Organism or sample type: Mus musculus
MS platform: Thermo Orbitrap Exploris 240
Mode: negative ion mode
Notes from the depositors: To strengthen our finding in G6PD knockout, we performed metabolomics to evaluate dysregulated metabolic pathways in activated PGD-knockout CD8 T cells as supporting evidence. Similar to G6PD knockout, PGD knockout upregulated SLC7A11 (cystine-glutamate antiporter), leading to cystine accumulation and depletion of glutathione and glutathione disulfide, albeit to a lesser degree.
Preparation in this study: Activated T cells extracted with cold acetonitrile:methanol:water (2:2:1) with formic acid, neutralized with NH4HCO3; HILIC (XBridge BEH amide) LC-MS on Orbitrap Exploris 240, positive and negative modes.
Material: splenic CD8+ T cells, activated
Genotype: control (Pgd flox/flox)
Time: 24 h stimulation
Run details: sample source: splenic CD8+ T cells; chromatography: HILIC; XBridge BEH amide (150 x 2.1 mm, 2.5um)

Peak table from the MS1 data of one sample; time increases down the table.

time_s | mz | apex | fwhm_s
937 | 301.052 | 1.5e5 | 23
937 | 82.004 | 1.4e5 | 8
937 | 221.031 | 1.3e5 | 30
937 | 396.970 | 1.2e5 | 28
937 | 686.018 | 1.1e5 | 9
937 | 645.960 | 9.5e4 | 13
937 | 604.958 | 9.3e4 | 20
937 | 267.091 | 9.0e4 | 21
937 | 689.977 | 8.0e4 | 6
937 | 731.013 | 7.8e4 | 20
937 | 627.934 | 7.4e4 | 16
937 | 672.945 | 6.5e4 | 18
938 | 733.941 | 3.2e5 | 12
938 | 577.950 | 3.2e5 | 21
938 | 640.458 | 2.8e5 | 19
938 | 209.004 | 2.1e5 | 21
938 | 558.454 | 1.7e5 | 23
938 | 171.027 | 1.7e5 | 27
938 | 576.973 | 1.7e5 | 26
938 | 141.034 | 1.6e5 | 11
938 | 856.946 | 1.6e5 | 14
938 | 331.000 | 1.5e5 | 29
938 | 740.980 | 1.4e5 | 18
938 | 73.030 | 1.3e5 | 81
938 | 223.011 | 1.2e5 | 19
938 | 701.456 | 1.0e5 | 17
938 | 616.993 | 9.3e4 | 15
938 | 127.997 | 8.8e4 | 24
938 | 452.984 | 8.2e4 | 25
938 | 598.463 | 8.0e4 | 14
938 | 305.042 | 7.8e4 | 18
938 | 410.002 | 7.0e4 | 14
938 | 880.048 | 6.3e4 | 6
939 | 373.009 | 3.1e5 | 19
939 | 700.955 | 3.1e5 | 14
939 | 607.472 | 2.8e5 | 17
939 | 822.007 | 2.7e5 | 15
939 | 345.009 | 2.7e5 | 13
939 | 533.988 | 2.6e5 | 16
939 | 576.999 | 2.5e5 | 18
